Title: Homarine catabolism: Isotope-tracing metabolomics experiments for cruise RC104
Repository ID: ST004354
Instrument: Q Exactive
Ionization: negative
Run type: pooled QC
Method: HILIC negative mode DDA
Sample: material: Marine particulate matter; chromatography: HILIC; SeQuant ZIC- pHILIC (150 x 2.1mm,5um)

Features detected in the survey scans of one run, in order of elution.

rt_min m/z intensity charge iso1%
0.08 85.998 1.4e5 - -
0.15 214.081 1.2e5 - -
0.26 61.987 1.3e6 - -
0.28 61.001 1.2e5 - -
0.30 214.081 1.2e5 - -
0.34 61.987 8.4e5 - -
0.54 214.081 1.4e5 - -
0.63 61.001 1.3e5 - -
0.86 61.000 1.3e5 - -
0.90 228.931 1.7e5 - -
0.90 214.081 1.5e5 - -
0.94 61.987 6.5e5 - -
0.97 100.984 2.1e5 - -
1.01 188.939 1.6e5 - -
1.04 214.081 1.4e5 - -
1.19 162.959 1.9e5 - -
1.24 61.001 1.2e5 - -
1.35 298.943 2.5e5 1 6
1.35 214.081 1.4e5 - -
1.37 61.987 6.3e5 - -
1.37 81.045 3.2e5 - -
1.37 61.000 1.3e5 - -
1.37 145.051 1.2e5 - -
1.42 301.048 1.2e5 1 11
1.54 289.181 1.2e5 1 22
1.58 223.020 3.1e5 1 7
1.58 214.081 1.5e5 - -
1.60 263.165 1.8e5 1 17
1.60 333.207 1.4e5 1 25
1.60 171.138 1.3e5 - -
1.66 449.203 2.2e5 1 27
1.66 214.081 1.3e5 - -
1.68 157.122 2.9e5 1 10
1.80 143.107 2.4e5 1 11
1.82 117.927 1.3e5 - -
1.82 214.080 1.2e5 - -
1.84 61.987 5.5e5 - -
1.87 351.218 1.2e5 1 30
1.89 116.927 1.2e6 - -
1.98 129.091 1.3e5 - -
2.00 185.027 1.2e6 1 7
2.00 207.012 7.0e5 1 10
2.03 242.176 1.5e5 1 15
2.10 61.995 1.6e6 - -
2.14 214.080 1.5e5 - -
2.24 214.081 1.4e5 - -
2.26 149.060 1.7e5 1 8
2.28 115.075 1.4e6 1 5
2.28 171.011 3.1e5 1 7
2.28 61.001 1.5e5 - -
2.37 215.083 3.4e5 2 20
2.37 183.102 2.0e5 - -
2.37 225.160 1.8e5 1 15
2.37 131.070 1.3e5 - -
2.40 91.021 6.2e5 - -
2.40 155.070 3.5e5 - -
2.40 297.171 1.6e5 1 13
2.40 193.086 1.5e5 - -
2.40 157.086 1.3e5 - -
2.40 139.006 1.3e5 - -
2.42 61.995 1.5e6 - -
2.42 233.103 1.2e6 - -
2.42 101.060 2.6e5 1 4
2.44 61.987 5.9e6 - -
2.44 107.035 7.3e5 1 3
2.44 121.051 3.5e5 - -
2.44 133.051 1.5e5 - -
2.44 163.062 1.3e5 - -
2.44 136.051 1.2e5 - -
2.44 122.035 1.2e5 - -
2.49 132.056 2.8e5 - -
2.49 145.051 1.7e5 - -
2.55 105.045 1.2e5 - -
2.60 61.001 1.3e5 - -
2.64 61.987 1.1e6 - -
2.73 106.040 2.0e6 1 5
2.73 83.024 4.6e5 1 3
2.73 109.039 3.8e5 - -
2.73 91.029 2.7e5 1 5
2.73 82.040 1.6e5 - -
2.73 92.024 1.4e5 - -
2.73 120.056 1.3e5 - -
2.89 214.081 1.2e5 - -
2.93 61.987 1.3e6 - -
3.11 61.996 1.5e5 - -
3.13 61.001 1.2e5 - -
3.21 124.990 2.7e5 - -
3.32 107.035 3.4e5 - -
3.35 81.045 3.1e5 - -
3.55 61.987 2.3e6 - -
3.61 214.081 1.4e5 - -
3.73 62.996 1.6e6 - -
3.73 214.081 1.4e5 - -
3.77 61.995 1.8e6 - -
3.77 61.987 1.2e6 - -
3.79 61.001 1.5e5 - -
3.88 61.987 1.2e6 - -
3.88 214.081 1.3e5 - -
3.93 106.040 1.2e6 1 4
3.93 107.035 2.6e5 - -
3.93 132.056 1.7e5 1 9
3.96 87.044 3.2e5 1 5
3.96 233.066 2.2e5 - -
4.03 62.996 1.6e6 - -
4.08 61.987 1.3e6 - -
4.08 214.081 1.3e5 - -
4.16 61.995 1.6e6 - -
4.18 137.035 2.7e5 1 8
4.18 61.001 1.3e5 - -
4.28 62.996 1.6e6 - -
4.38 110.975 2.6e5 - -
4.38 214.081 1.3e5 - -
4.45 81.045 3.2e5 - -
4.47 82.953 2.2e5 - -
4.50 61.987 1.2e6 - -
4.55 61.995 1.5e6 - -
4.57 82.953 2.1e5 - -
4.59 214.080 1.3e5 - -
4.78 214.081 1.4e5 - -
5.11 61.987 1.4e6 - -
5.20 134.046 6.7e5 1 7
5.26 214.081 1.4e5 - -
5.37 214.081 1.4e5 - -
5.39 76.969 1.2e5 - -
5.44 126.904 4.3e5 - -
5.52 83.024 3.5e5 - -
5.52 82.040 1.5e5 - -
5.66 209.949 1.0e6 1 13
5.70 61.987 1.1e7 - -
5.70 146.965 8.1e5 - -
5.70 61.001 1.5e5 - -
5.72 243.899 2.0e5 - -
5.72 241.899 1.6e5 - -
5.74 61.995 1.9e6 - -
5.74 62.996 1.8e6 - -
5.92 214.081 1.4e5 - -
5.96 106.040 1.4e6 1 6
5.96 107.035 3.3e5 - -
5.96 91.029 1.7e5 - -
5.96 132.056 1.7e5 - -
6.06 61.001 1.4e5 - -
6.33 306.058 1.5e5 1 14
6.35 111.019 1.9e5 - -
6.35 214.081 1.5e5 - -
6.35 61.000 1.3e5 - -
6.60 61.995 1.6e6 - -
6.60 106.040 1.5e6 1 5
6.60 109.040 2.8e5 1 6
6.60 132.056 2.2e5 1 8
6.60 91.029 2.1e5 - -
6.60 145.051 1.3e5 - -
6.64 107.035 3.7e5 1 3
6.67 62.996 1.5e6 - -
6.69 214.081 1.3e5 - -
6.76 61.987 2.0e6 - -
6.76 164.071 1.2e5 - -
6.98 61.995 1.6e6 - -
7.00 135.030 1.3e5 - -
7.02 89.023 1.5e6 1 3
7.06 61.995 1.4e6 - -
7.06 90.970 1.7e5 - -
7.13 61.995 1.4e6 - -
7.19 61.995 1.4e6 - -
7.23 61.987 3.5e6 - -
7.30 214.081 1.4e5 - -
7.32 145.051 1.2e5 - -
7.37 61.995 1.5e6 - -
7.37 106.040 1.4e6 1 5
7.37 107.035 3.3e5 - -
7.37 132.056 2.1e5 1 9
7.37 91.029 2.0e5 - -
7.37 152.001 1.5e5 - -
7.42 61.995 1.7e6 - -
7.42 62.996 1.5e6 - -
7.43 61.987 2.1e6 - -
7.55 61.995 1.5e6 - -
7.59 214.081 1.4e5 - -
7.62 130.086 1.8e5 1 9
7.64 61.995 1.4e6 - -
7.64 61.000 1.2e5 - -
7.73 61.987 2.4e6 - -
7.73 214.081 1.4e5 - -
7.82 214.081 1.3e5 - -
7.91 116.071 1.3e5 - -
7.91 178.071 1.3e5 - -
8.07 61.987 2.8e6 - -
8.12 74.993 1.7e5 - -
8.18 214.081 1.4e5 - -
8.18 61.001 1.2e5 - -
8.21 124.990 2.1e6 1 2
8.21 128.034 1.1e6 1 5
8.36 61.001 1.2e5 - -
8.43 145.051 1.5e5 - -
8.45 94.979 1.9e6 1 0
8.52 61.001 1.3e5 - -
8.59 214.081 1.4e5 - -
8.61 105.045 1.2e5 - -
8.63 106.040 1.8e6 1 4
8.63 107.035 4.7e5 1 5
8.63 109.040 4.0e5 - -
